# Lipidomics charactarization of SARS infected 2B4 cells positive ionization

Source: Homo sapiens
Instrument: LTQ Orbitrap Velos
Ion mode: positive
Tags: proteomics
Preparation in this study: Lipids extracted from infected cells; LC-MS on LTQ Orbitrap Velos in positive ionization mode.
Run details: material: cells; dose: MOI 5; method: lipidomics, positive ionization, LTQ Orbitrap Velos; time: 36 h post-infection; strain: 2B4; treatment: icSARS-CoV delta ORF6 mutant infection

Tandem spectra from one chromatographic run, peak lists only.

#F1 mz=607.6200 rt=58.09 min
dominant (over 50%)	589.6356
intermediate (15 to 50%)	551.3435 266.2421 267.2467
minor (up to 15%)	588.6432 284.2570 285.2639 341.3252 340.3421 495.2671 590.6874

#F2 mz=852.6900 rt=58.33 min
dominant (over 50%)	184.0719 852.6826
minor (up to 15%)	425.3953 711.6224

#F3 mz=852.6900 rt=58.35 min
dominant (over 50%)	711.6660
minor (up to 15%)	184.0211 712.4055

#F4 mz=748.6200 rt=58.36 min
dominant (over 50%)	184.0118
intermediate (15 to 50%)	364.2499
minor (up to 15%)	385.2656 607.5890 730.5729 184.9964 390.2591 186.0222

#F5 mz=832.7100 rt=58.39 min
dominant (over 50%)	670.6802
intermediate (15 to 50%)	669.7122
minor (up to 15%)	668.6964 355.0184 671.3113 183.9919 773.5596 814.7972 832.7118

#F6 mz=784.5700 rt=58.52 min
dominant (over 50%)	184.0101
intermediate (15 to 50%)	725.5503 392.2739 446.3116
minor (up to 15%)	390.2687 766.6583 724.5637 393.3824 448.3506 601.5571 643.6831 420.2912 184.9045 395.4027 339.2841 474.4459 599.5148 600.6301

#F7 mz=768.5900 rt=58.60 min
dominant (over 50%)	627.5579
intermediate (15 to 50%)	184.0246 709.5532
minor (up to 15%)	725.6168

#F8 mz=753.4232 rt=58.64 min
dominant (over 50%)	379.3741
intermediate (15 to 50%)	736.4528 361.3585 392.2943 393.2967 339.9863
minor (up to 15%)	735.7664 362.2591 734.7316 364.2972 365.3523 709.6096 612.6006 697.6877

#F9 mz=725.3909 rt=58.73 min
dominant (over 50%)	364.2362 351.2965 365.2321 666.4989 708.4161
intermediate (15 to 50%)	707.6736 362.2409 333.3037 361.2431 339.9814
minor (up to 15%)	627.6360 682.5852 601.5626 681.5705 706.8679 584.5970 669.5092 600.6532

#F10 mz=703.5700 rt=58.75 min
dominant (over 50%)	184.0191
intermediate (15 to 50%)	685.6119 365.2522 364.2340
minor (up to 15%)	497.3444 339.3402 340.2652 184.7889

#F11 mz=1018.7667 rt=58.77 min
dominant (over 50%)	1000.9688 933.5645
intermediate (15 to 50%)	882.7209 958.6851 690.8174 1002.2595 838.8849 432.3574 800.7845 676.8156 731.8778 653.6730 495.1656 983.2401 719.7165 736.8481 537.6240 428.3210

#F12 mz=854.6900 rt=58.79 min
dominant (over 50%)	713.6880
intermediate (15 to 50%)	184.0280
minor (up to 15%)	795.6396 712.7286 711.7068 794.6342 714.4007 655.6042 184.9416

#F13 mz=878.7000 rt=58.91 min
dominant (over 50%)	737.6934 183.9998
minor (up to 15%)	577.5698 605.5914 819.6542 579.6700 761.6348 747.6517 796.6072 592.6003

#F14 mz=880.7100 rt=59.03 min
dominant (over 50%)	183.9931
intermediate (15 to 50%)	739.6871 880.7217
minor (up to 15%)	579.5817 863.6632 793.5867 184.9664 821.6890 607.6201 621.6137 862.6144 798.7048 737.7222 592.5392

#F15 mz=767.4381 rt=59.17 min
dominant (over 50%)	393.3752 626.5513
intermediate (15 to 50%)	184.0104 375.3559 750.4395 707.5174 339.9709
minor (up to 15%)	708.5353 749.7601 625.5509 642.6614 627.5338 724.5145 723.5970 185.0006 643.6165 748.6707 711.6263

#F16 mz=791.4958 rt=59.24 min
dominant (over 50%)	606.5600 435.3994
intermediate (15 to 50%)	183.9881 417.3975 774.3099
minor (up to 15%)	321.9061 605.5722 650.5499 184.9725 649.5054 731.5356 747.4957 185.9907 607.4272 772.7175 732.5059

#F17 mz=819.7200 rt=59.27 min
dominant (over 50%)	184.0063
intermediate (15 to 50%)	185.0083
minor (up to 15%)	801.7435 186.0092 800.7411 634.6232 760.5516

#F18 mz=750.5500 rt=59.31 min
dominant (over 50%)	364.2506 390.2682
intermediate (15 to 50%)	387.2892 732.5712 392.2858 361.2438 184.0242
minor (up to 15%)	609.5114 359.3091 365.2455 184.9930 626.6340 707.5444 186.0275 366.3085 733.5007 386.2908 510.4357

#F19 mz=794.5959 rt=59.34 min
dominant (over 50%)	184.0019 653.5682
intermediate (15 to 50%)	614.6541 735.5500 264.2313
minor (up to 15%)	794.6017 632.6927 523.5261 616.6774 184.8648 549.5652 436.5310 776.5925 777.5597 526.3282 736.5600 418.4995 609.5578

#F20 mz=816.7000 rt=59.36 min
dominant (over 50%)	184.0180
intermediate (15 to 50%)	798.7286
minor (up to 15%)	184.9978 654.7754 797.7375 675.6281 631.5742

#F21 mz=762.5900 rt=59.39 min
dominant (over 50%)	184.0224
intermediate (15 to 50%)	577.5424 185.0233
minor (up to 15%)	186.0229 621.5944 378.2993

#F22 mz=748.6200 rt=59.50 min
dominant (over 50%)	184.0304 364.2478
intermediate (15 to 50%)	385.2693 607.5997
minor (up to 15%)	730.5870 185.0202 390.2894 186.0415 705.4795

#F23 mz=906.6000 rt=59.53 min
dominant (over 50%)	183.9689
intermediate (15 to 50%)	770.7033
minor (up to 15%)	765.7722 646.5680 847.5912 888.5837 283.0815 592.5270 648.6374 824.6461 889.8589 185.0115 605.5955 666.6987 186.0847 606.4767 603.6399 429.1199

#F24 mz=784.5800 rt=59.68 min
dominant (over 50%)	184.0051
intermediate (15 to 50%)	725.5093 724.4504
minor (up to 15%)	392.2868 446.3469 390.2522 643.5815 766.6637 601.6288 393.3879 599.5345 184.9248 784.5815 600.5984 395.3517 659.7272 511.4312 767.6071

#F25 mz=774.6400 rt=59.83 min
dominant (over 50%)	184.0329
intermediate (15 to 50%)	633.6167
minor (up to 15%)	390.2542 731.5311 385.2601 756.5790 185.0502

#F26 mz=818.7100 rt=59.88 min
dominant (over 50%)	184.0199
minor (up to 15%)	185.0135 800.7461 633.6863

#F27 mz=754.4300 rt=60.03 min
dominant (over 50%)	380.3625 695.4724 392.2573 613.5534 737.4155
intermediate (15 to 50%)	362.3054 393.2520 736.6661 379.3652 363.2528 339.9725 394.3305 361.2947 571.4808
minor (up to 15%)	364.1942 340.9898 735.6489 391.4193

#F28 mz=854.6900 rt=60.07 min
dominant (over 50%)	184.0155 713.7114
intermediate (15 to 50%)	796.7222
minor (up to 15%)	795.6501 655.5950 794.6929 184.8631 836.4789 692.6602 837.6125 712.8526 819.7106 504.4520

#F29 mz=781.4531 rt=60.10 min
dominant (over 50%)	407.3896 656.6993
intermediate (15 to 50%)	389.4017 657.6977 764.4633
minor (up to 15%)	339.9891 721.5073 763.7776 184.0281 722.5392 392.2776 420.2789 640.6170 393.3030 421.3593 390.3619 762.8138 627.6356

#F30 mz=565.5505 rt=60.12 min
dominant (over 50%)	309.2918
intermediate (15 to 50%)	253.2314 291.2961 297.2900 169.1193 183.1168 197.1648 141.0747 155.1588 239.2003
minor (up to 15%)	127.0880 281.2713 113.0747 211.1797 547.5876 257.3078 548.5379 341.4101

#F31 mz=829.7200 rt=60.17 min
dominant (over 50%)	184.0046
intermediate (15 to 50%)	688.6461 811.7026
minor (up to 15%)	667.6990 184.9942 630.5573 771.6310

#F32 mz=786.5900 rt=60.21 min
dominant (over 50%)	184.0181 392.2763
intermediate (15 to 50%)	448.3618 395.3477 768.6705
minor (up to 15%)	420.3006 339.2643 474.3751 364.2474 645.6093 184.8348 476.3997 423.3742 390.2632 367.3003

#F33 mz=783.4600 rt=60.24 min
dominant (over 50%)	723.5232 407.3952 724.5401 409.4289
intermediate (15 to 50%)	408.4366 184.0193 766.4685 389.4244 391.4133
minor (up to 15%)	390.4103 599.5251 765.6711 339.9795 600.5134 342.0189 341.0349 658.6554 764.8047

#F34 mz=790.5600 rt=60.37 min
dominant (over 50%)	605.5910
intermediate (15 to 50%)	184.0168
minor (up to 15%)	649.5983 185.0068

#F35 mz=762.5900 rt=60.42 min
dominant (over 50%)	184.0154
intermediate (15 to 50%)	185.0199 577.5560
minor (up to 15%)	186.0080 621.6031 378.2383

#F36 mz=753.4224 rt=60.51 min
dominant (over 50%)	379.3611 392.2895 393.2733
intermediate (15 to 50%)	361.3197 735.7391 736.4683 362.2578 339.9710
minor (up to 15%)	365.2501 612.6420 364.2469 709.5669 390.2916 734.6620 710.5565 391.4226 696.5923 389.3539

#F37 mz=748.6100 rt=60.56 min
dominant (over 50%)	184.0240 364.2450
intermediate (15 to 50%)	385.2580 607.5887
minor (up to 15%)	730.5353 185.0105 390.2535 563.5048 705.5397 186.0017 266.2869 731.4796 605.5445

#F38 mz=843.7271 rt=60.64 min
dominant (over 50%)	184.0213
intermediate (15 to 50%)	825.6913 505.2288
minor (up to 15%)	702.7584 459.2454 658.6414 784.6179 506.2049 783.7964 826.6001 184.9823 785.6673 729.6041 689.7375 236.1344 681.7863

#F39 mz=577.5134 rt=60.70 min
dominant (over 50%)	265.1953 239.1524
intermediate (15 to 50%)	321.2349 247.1555 503.4689
minor (up to 15%)	237.1554 135.0190 568.9493 559.4846 149.0681 521.3864 151.1257 165.1690 313.2817 137.0439 221.1670 163.1307 339.3473

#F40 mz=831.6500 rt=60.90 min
dominant (over 50%)	690.6617
minor (up to 15%)	183.9938 689.7255 691.4272

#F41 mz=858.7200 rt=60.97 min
dominant (over 50%)	696.7062 184.0153
minor (up to 15%)	185.0036 697.3873 717.7163 282.9777 673.5760 799.5616 840.8362 771.5240 474.4368 186.0200

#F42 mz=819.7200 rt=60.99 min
dominant (over 50%)	183.9878
intermediate (15 to 50%)	184.9770 801.7218
minor (up to 15%)	634.6496 695.6589 185.9822 673.6420 760.5579 463.2717 696.5989 674.7144 761.6521 802.7055

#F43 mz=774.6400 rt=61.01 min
dominant (over 50%)	184.0103
minor (up to 15%)	633.6139 390.2697 731.5164 385.2487 756.6010 185.0075

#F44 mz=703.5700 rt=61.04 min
dominant (over 50%)	184.0312
intermediate (15 to 50%)	685.5859
minor (up to 15%)	364.2321 365.2489 340.2821 339.3359

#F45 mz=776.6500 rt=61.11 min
dominant (over 50%)	184.0269 392.2905
intermediate (15 to 50%)	591.5800 385.2449 390.2513
minor (up to 15%)	758.5964 635.6084 577.5543 387.2745 185.0455 733.5848 652.6689

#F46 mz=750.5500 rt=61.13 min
dominant (over 50%)	364.2405 390.2639
intermediate (15 to 50%)	387.2860 732.5694 392.3016 361.2652 609.5557
minor (up to 15%)	184.0372 365.2314 359.2592 626.5723 185.0302 707.4645 366.2462 266.2675 386.2478

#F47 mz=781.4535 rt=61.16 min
dominant (over 50%)	407.3861
intermediate (15 to 50%)	389.3917 764.4305
minor (up to 15%)	339.9734 656.6657 721.4929 763.7249 657.7006 722.5637 183.9994 392.2667 393.2180 640.6157 390.3270

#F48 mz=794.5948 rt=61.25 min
dominant (over 50%)	183.9756 653.5662
intermediate (15 to 50%)	735.5421 614.7211
minor (up to 15%)	523.4769 264.2765 632.7227 670.6794 521.4814 184.8209 549.4813 776.5324 738.6269 777.5778 616.6483 648.6296 669.6594 526.4086

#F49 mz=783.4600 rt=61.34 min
dominant (over 50%)	184.0718
intermediate (15 to 50%)	146.9804
minor (up to 15%)	185.0754 600.5002 599.4949 578.5170 577.5165

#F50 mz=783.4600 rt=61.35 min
dominant (over 50%)	724.5447 723.5322
intermediate (15 to 50%)	184.0139 600.5088
minor (up to 15%)	599.5301 409.4077 766.5661 185.0136 642.6088 408.4139 391.4565 739.6750 765.7916 658.7799 725.5104

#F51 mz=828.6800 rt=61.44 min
dominant (over 50%)	183.9879 687.6675
intermediate (15 to 50%)	629.5557
minor (up to 15%)	769.6018 666.7714 810.7436 643.6911 628.5633 772.4654 811.6609 576.4341 768.6680 564.4695 645.5967

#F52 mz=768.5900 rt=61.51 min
dominant (over 50%)	627.5742
intermediate (15 to 50%)	184.0237 709.5352
minor (up to 15%)	628.2804

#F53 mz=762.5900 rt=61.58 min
dominant (over 50%)	184.0029
intermediate (15 to 50%)	184.9881 577.5385
minor (up to 15%)	621.6123 186.0015 762.5856 378.2559

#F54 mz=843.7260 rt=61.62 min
dominant (over 50%)	681.7336 184.0096
intermediate (15 to 50%)	825.6885
minor (up to 15%)	680.7554 505.2125 459.2474 719.7416 658.7117 184.9450 784.6414 785.6478 826.6703 783.7427 682.6647 663.7686

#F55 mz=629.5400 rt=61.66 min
dominant (over 50%)	341.2922
intermediate (15 to 50%)	342.2727 345.2326 343.2926
minor (up to 15%)	271.1878 289.2679 267.2149 611.6748 203.1598 201.0570 270.2316 612.5618 163.0864 327.2072 346.2736 189.1332 175.0523 573.4833

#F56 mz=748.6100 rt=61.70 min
dominant (over 50%)	184.0137 364.2422
intermediate (15 to 50%)	385.2796 607.5686 730.5677
minor (up to 15%)	184.9752 390.2792 563.6265 705.6265 266.1998 186.0629 605.6052 606.6439

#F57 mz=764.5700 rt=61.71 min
dominant (over 50%)	184.0719
intermediate (15 to 50%)	185.0754 186.0763
minor (up to 15%)	623.4989 187.0802

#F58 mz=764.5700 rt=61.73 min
dominant (over 50%)	623.5364
intermediate (15 to 50%)	184.0124 378.2606 579.5592
minor (up to 15%)	493.4329 746.5170 184.9954 705.5150 521.5184 387.3359 605.5931 747.5690 186.0229 578.5719 627.6090 519.3973 507.5079 624.4031

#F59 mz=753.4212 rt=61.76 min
dominant (over 50%)	695.4824 392.2812 613.5800
intermediate (15 to 50%)	380.3811 393.2864 737.4744 736.6392 362.3315 363.3465 698.6149 394.3094 379.4055 571.4955
minor (up to 15%)	364.3281 339.9877 361.2820 711.5881 697.6490

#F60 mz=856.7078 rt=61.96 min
dominant (over 50%)	184.0008
intermediate (15 to 50%)	715.6713
minor (up to 15%)	839.5499 797.7006 769.5103 601.4949 592.4551 184.8926 796.8353 838.7776 480.4682
